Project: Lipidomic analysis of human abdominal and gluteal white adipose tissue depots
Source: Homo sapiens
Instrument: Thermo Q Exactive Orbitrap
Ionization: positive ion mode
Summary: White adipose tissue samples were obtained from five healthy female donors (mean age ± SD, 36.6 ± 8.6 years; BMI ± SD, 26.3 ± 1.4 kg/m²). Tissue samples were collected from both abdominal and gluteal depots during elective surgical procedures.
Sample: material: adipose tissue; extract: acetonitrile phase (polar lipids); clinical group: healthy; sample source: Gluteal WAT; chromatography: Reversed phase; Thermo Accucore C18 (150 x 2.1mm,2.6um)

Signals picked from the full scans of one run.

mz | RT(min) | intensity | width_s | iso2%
541.4517 | 2.88 | 7.7e4 | 32 | -
790.5900 | 2.92 | 5.9e5 | 16 | -
400.3430 | 2.92 | 4.4e5 | 13 | -
408.2308 | 2.92 | 4.2e5 | 13 | -
363.1725 | 2.92 | 9.7e4 | 16 | -
429.3196 | 2.92 | 9.3e4 | 21 | -
500.3594 | 2.92 | 7.8e4 | 11 | -
527.3684 | 2.92 | 5.4e4 | 29 | -
509.8762 | 2.92 | 5.2e4 | 82 | -
654.5685 | 2.92 | 5.2e4 | 117 | -
409.3724 | 2.92 | 4.7e4 | 13 | -
277.1289 | 2.92 | 4.2e4 | 64 | -
490.3754 | 2.92 | 3.9e4 | 19 | -
259.1696 | 2.97 | 4.4e5 | 13 | -
504.3082 | 2.97 | 2.0e5 | 16 | -
728.4503 | 2.97 | 1.6e5 | 24 | -
689.4940 | 2.97 | 5.6e4 | 40 | -
352.3216 | 2.97 | 5.5e4 | 11 | -
498.8429 | 2.97 | 5.5e4 | 112 | -
561.3646 | 2.97 | 5.4e4 | 16 | -
252.2176 | 2.97 | 5.3e4 | 99 | -
321.2415 | 2.97 | 5.3e4 | 32 | -
453.1667 | 2.97 | 4.4e4 | 21 | -
383.1794 | 2.97 | 3.8e4 | 19 | -
312.3266 | 3.01 | 2.3e5 | 8 | -
384.3479 | 3.01 | 1.8e5 | 19 | -
358.8546 | 3.01 | 6.3e4 | 106 | -
641.3977 | 3.01 | 4.3e4 | 24 | -
426.3586 | 3.06 | 3.5e5 | 8 | -
399.3588 | 3.06 | 2.2e5 | 11 | -
439.4268 | 3.06 | 1.9e5 | 13 | -
298.2747 | 3.06 | 1.5e5 | 11 | -
420.8860 | 3.06 | 7.2e4 | 85 | -
447.9051 | 3.06 | 6.9e4 | 93 | -
296.2308 | 3.06 | 4.5e4 | 24 | -
428.3746 | 3.10 | 4.9e5 | 11 | -
356.9102 | 3.10 | 2.0e5 | 413 | -
378.3585 | 3.10 | 1.6e5 | 56 | -
356.3893 | 3.10 | 8.8e4 | 85 | -
395.3553 | 3.10 | 7.3e4 | 19 | -
272.9450 | 3.10 | 4.7e4 | 58 | -
564.3604 | 3.10 | 4.6e4 | 64 | -
493.1234 | 3.10 | 4.6e4 | 53 | -
374.8401 | 3.10 | 4.1e4 | 16 | -
333.3005 | 3.15 | 5.9e5 | 26 | -
372.3478 | 3.15 | 5.3e5 | 26 | -
328.3580 | 3.15 | 5.0e5 | 13 | -
313.3665 | 3.15 | 1.1e5 | 82 | -
290.8671 | 3.15 | 9.0e4 | 117 | -
441.8881 | 3.15 | 8.4e4 | 117 | -
354.3372 | 3.15 | 8.2e4 | 13 | -
307.8576 | 3.15 | 5.8e4 | 93 | -
315.2537 | 3.15 | 4.6e4 | 42 | -
407.3376 | 3.19 | 3.1e5 | 13 | -
284.8705 | 3.19 | 1.6e5 | 130 | -
306.3007 | 3.19 | 1.6e5 | 32 | -
451.2314 | 3.19 | 1.4e5 | 125 | -
360.3631 | 3.19 | 1.3e5 | 16 | -
368.8835 | 3.19 | 1.0e5 | 98 | -
368.2203 | 3.19 | 7.6e4 | 29 | -
398.3636 | 3.19 | 6.5e4 | 21 | -
385.8736 | 3.19 | 6.2e4 | 82 | -
320.3164 | 3.19 | 6.0e4 | 13 | -
416.3746 | 3.19 | 5.6e4 | 24 | -
299.3507 | 3.19 | 5.5e4 | 13 | -
482.8564 | 3.19 | 5.4e4 | 109 | -
446.3489 | 3.19 | 5.0e4 | 72 | -
280.2358 | 3.19 | 4.7e4 | 16 | -
850.7868 | 3.19 | 4.5e4 | 16 | -
431.8589 | 3.19 | 4.3e4 | 13 | -
374.0638 | 3.19 | 4.3e4 | 18 | -
463.1318 | 3.23 | 4.7e5 | 8 | -
311.2563 | 3.23 | 2.8e5 | 21 | -
749.4012 | 3.23 | 2.5e5 | 13 | -
411.1726 | 3.23 | 1.0e5 | 45 | -
456.2312 | 3.23 | 8.4e4 | 18 | -
359.3721 | 3.23 | 8.3e4 | 40 | -
535.9033 | 3.23 | 7.2e4 | 66 | -
437.8761 | 3.23 | 5.6e4 | 29 | -
499.0799 | 3.23 | 5.4e4 | 72 | -
426.8425 | 3.23 | 5.4e4 | 69 | -
391.8300 | 3.23 | 5.2e4 | 109 | -
396.3685 | 3.23 | 5.1e4 | 56 | -
289.2742 | 3.28 | 4.6e5 | 34 | -
518.3230 | 3.28 | 3.5e5 | 13 | -
384.3113 | 3.28 | 2.1e5 | 13 | -
412.3063 | 3.28 | 1.3e5 | 13 | -
334.3318 | 3.28 | 1.2e5 | 32 | -
600.5209 | 3.28 | 9.2e4 | 122 | -
413.2676 | 3.28 | 7.4e4 | 120 | -
385.3793 | 3.28 | 5.4e4 | 10 | -
400.1823 | 3.32 | 1.9e5 | 93 | -
601.4410 | 3.32 | 1.2e5 | 42 | -
583.8805 | 3.32 | 1.2e5 | 50 | -
645.4676 | 3.32 | 1.2e5 | 37 | -
513.3897 | 3.32 | 1.0e5 | 48 | -
299.1108 | 3.32 | 8.8e4 | 122 | -
436.8715 | 3.32 | 8.0e4 | 109 | -
266.1733 | 3.32 | 6.7e4 | 120 | -
469.3625 | 3.32 | 5.1e4 | 10 | -
